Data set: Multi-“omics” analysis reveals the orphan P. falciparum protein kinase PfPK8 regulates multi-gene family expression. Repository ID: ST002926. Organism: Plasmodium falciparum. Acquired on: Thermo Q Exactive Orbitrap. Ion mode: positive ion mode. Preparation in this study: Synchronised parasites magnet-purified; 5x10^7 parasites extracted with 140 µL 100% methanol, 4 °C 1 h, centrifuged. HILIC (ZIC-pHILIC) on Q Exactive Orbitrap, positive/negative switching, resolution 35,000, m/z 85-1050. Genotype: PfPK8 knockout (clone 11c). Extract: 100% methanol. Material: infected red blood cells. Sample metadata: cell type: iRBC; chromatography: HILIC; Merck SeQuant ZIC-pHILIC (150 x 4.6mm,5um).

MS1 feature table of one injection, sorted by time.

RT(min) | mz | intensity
14.66 | 249.632 | 1.5e5
14.66 | 257.150 | 1.4e5
14.66 | 178.059 | 1.3e5
14.68 | 157.074 | 5.1e5
14.68 | 498.255 | 4.7e5
14.68 | 350.150 | 4.3e5
14.68 | 267.082 | 2.6e5
14.68 | 328.116 | 2.5e5
14.68 | 489.114 | 2.3e5
14.68 | 219.027 | 1.7e5
14.69 | 173.021 | 1.1e6
14.69 | 491.158 | 3.2e5
14.69 | 485.199 | 2.9e5
14.71 | 88.039 | 7.2e5
14.71 | 98.984 | 6.9e5
14.71 | 378.069 | 6.6e5
14.71 | 741.126 | 6.5e5
14.71 | 339.092 | 4.4e5
14.71 | 474.220 | 3.2e5
14.71 | 250.119 | 2.5e5
14.71 | 602.242 | 2.3e5
14.74 | 356.086 | 7.6e5
14.74 | 458.080 | 6.8e5
14.74 | 184.037 | 5.0e5
14.74 | 530.091 | 4.6e5
14.74 | 300.203 | 4.1e5
14.74 | 436.746 | 1.5e5
14.75 | 791.156 | 8.8e5
14.75 | 974.216 | 4.1e5
14.77 | 86.096 | 8.5e5
14.77 | 613.295 | 4.6e5
14.79 | 185.096 | 8.6e5
14.79 | 339.109 | 4.7e5
14.80 | 427.106 | 9.8e5
14.82 | 691.175 | 1.1e6
14.82 | 641.737 | 8.1e5
14.82 | 104.107 | 6.8e5
14.82 | 469.660 | 2.7e5
14.82 | 378.124 | 2.6e5
14.83 | 86.096 | 9.4e5
14.85 | 483.149 | 1.1e6
14.85 | 874.237 | 6.3e5
14.85 | 342.069 | 2.8e5
14.86 | 733.270 | 7.4e5
14.86 | 395.161 | 7.0e5
14.86 | 91.784 | 4.8e5
14.86 | 340.237 | 3.2e5
14.86 | 370.146 | 2.9e5
14.88 | 491.157 | 1.8e5
14.89 | 611.102 | 7.3e5
14.89 | 86.096 | 6.9e5
14.91 | 296.172 | 5.9e5
14.91 | 713.157 | 1.9e5
14.92 | 148.589 | 6.4e5
14.94 | 436.746 | 4.8e5
14.94 | 352.124 | 4.7e5
14.96 | 330.142 | 1.0e6
14.96 | 446.119 | 1.0e6
14.96 | 222.029 | 6.3e5
14.96 | 286.151 | 1.8e5
14.97 | 101.071 | 1.1e6
14.97 | 184.003 | 1.0e6
14.97 | 341.764 | 8.5e5
14.97 | 304.162 | 8.4e5
14.97 | 348.257 | 5.9e5
14.97 | 185.093 | 5.6e5
14.99 | 100.076 | 8.9e5
14.99 | 299.712 | 5.7e5
14.99 | 177.100 | 4.0e5
14.99 | 169.058 | 3.8e5
14.99 | 216.159 | 3.3e5
14.99 | 250.188 | 3.3e5
14.99 | 131.047 | 2.4e5
15.01 | 147.057 | 8.0e5
15.01 | 349.265 | 3.9e5
15.01 | 86.096 | 3.7e5
15.01 | 194.118 | 2.8e5
15.01 | 130.034 | 2.3e5
15.01 | 130.159 | 1.4e5
15.02 | 413.288 | 7.2e5
15.02 | 147.097 | 5.7e5
15.02 | 293.145 | 5.0e5
15.02 | 214.058 | 4.1e5
15.02 | 468.100 | 3.1e5
15.04 | 519.113 | 1.0e6
15.04 | 244.154 | 2.4e5
15.04 | 526.372 | 2.2e5
15.06 | 276.119 | 5.3e5
15.06 | 614.138 | 4.4e5
15.06 | 427.231 | 3.9e5
15.06 | 157.074 | 2.1e5
15.06 | 358.164 | 1.9e5
15.06 | 130.067 | 1.5e5
15.06 | 136.021 | 1.1e5
15.07 | 518.130 | 5.2e5
15.07 | 331.756 | 4.4e5
15.07 | 235.689 | 2.7e5
15.07 | 300.204 | 2.7e5
15.07 | 198.149 | 2.6e5
15.07 | 302.565 | 2.5e5
15.07 | 629.324 | 2.3e5
15.07 | 100.112 | 2.2e5
15.07 | 245.186 | 2.2e5
15.07 | 396.114 | 1.1e5
15.09 | 377.167 | 8.1e5
15.09 | 130.039 | 5.7e5
15.09 | 308.064 | 5.6e5
15.09 | 98.984 | 3.8e5
15.09 | 323.145 | 3.7e5
15.09 | 200.201 | 3.1e5
15.09 | 130.063 | 2.8e5
15.09 | 453.054 | 2.5e5
15.09 | 124.087 | 2.5e5
15.09 | 386.113 | 2.4e5
15.09 | 156.062 | 2.3e5
15.09 | 395.106 | 2.0e5
15.09 | 356.756 | 1.1e5
15.10 | 444.174 | 8.2e5
15.10 | 247.166 | 3.6e5
15.10 | 469.338 | 3.4e5
15.10 | 146.980 | 3.4e5
15.10 | 213.048 | 2.7e5
15.10 | 566.138 | 2.3e5
15.10 | 261.155 | 2.3e5
15.10 | 230.139 | 2.3e5
15.10 | 173.056 | 2.1e5
15.10 | 124.039 | 1.9e5
15.10 | 114.091 | 1.9e5
15.10 | 292.061 | 1.7e5
15.12 | 296.029 | 9.8e5
15.12 | 213.099 | 6.8e5
15.12 | 442.185 | 6.4e5
15.12 | 421.156 | 2.9e5
15.12 | 779.117 | 2.2e5
15.12 | 343.306 | 2.0e5
15.12 | 188.128 | 1.8e5
15.12 | 372.269 | 1.7e5
15.14 | 532.120 | 5.6e5
15.14 | 133.072 | 2.6e5
15.14 | 279.003 | 2.0e5
15.14 | 767.110 | 1.8e5
15.14 | 512.099 | 1.7e5
15.15 | 579.145 | 4.9e5
15.15 | 661.162 | 2.6e5
15.15 | 258.145 | 1.7e5
15.17 | 719.204 | 3.4e5
15.17 | 411.056 | 2.9e5
15.17 | 224.128 | 2.9e5
15.17 | 323.120 | 2.8e5
15.17 | 509.092 | 1.6e5
15.18 | 363.150 | 8.9e5
15.18 | 157.080 | 8.5e5
15.18 | 265.114 | 8.1e5
15.18 | 388.252 | 7.7e5
15.18 | 112.050 | 7.2e5
15.18 | 116.034 | 5.7e5
15.18 | 616.176 | 5.6e5
15.18 | 360.060 | 4.8e5
15.18 | 87.055 | 4.5e5
15.18 | 299.220 | 3.7e5
15.18 | 116.071 | 3.1e5
15.18 | 137.046 | 3.0e5
15.18 | 172.170 | 2.8e5
15.18 | 184.006 | 2.6e5
15.18 | 130.966 | 2.4e5
15.18 | 177.091 | 2.3e5
15.18 | 315.095 | 2.3e5
15.18 | 134.058 | 2.0e5
15.18 | 285.241 | 1.6e5
15.20 | 481.108 | 7.7e5
15.20 | 340.216 | 6.3e5
15.20 | 146.081 | 5.3e5
15.20 | 461.188 | 3.6e5
15.20 | 264.040 | 3.3e5
15.20 | 250.118 | 3.1e5
15.20 | 156.063 | 3.1e5
15.20 | 171.017 | 2.8e5
15.20 | 227.677 | 2.6e5
15.20 | 300.203 | 2.6e5
15.20 | 837.160 | 2.1e5
15.20 | 815.698 | 2.0e5
15.20 | 156.088 | 1.9e5
15.20 | 697.100 | 1.9e5
15.20 | 580.147 | 1.8e5
15.20 | 351.251 | 1.7e5
15.20 | 212.074 | 1.6e5
15.20 | 407.140 | 1.4e5
15.20 | 195.123 | 1.4e5
15.22 | 87.044 | 4.4e5
15.22 | 110.071 | 3.6e5
15.22 | 133.078 | 1.0e5
15.23 | 511.096 | 6.7e5
15.23 | 205.082 | 5.4e5
15.23 | 253.079 | 2.5e5
15.23 | 668.264 | 2.0e5
15.23 | 114.055 | 1.9e5
15.25 | 262.103 | 2.5e5
15.25 | 592.212 | 2.2e5
15.25 | 485.124 | 1.6e5
15.25 | 130.087 | 1.4e5
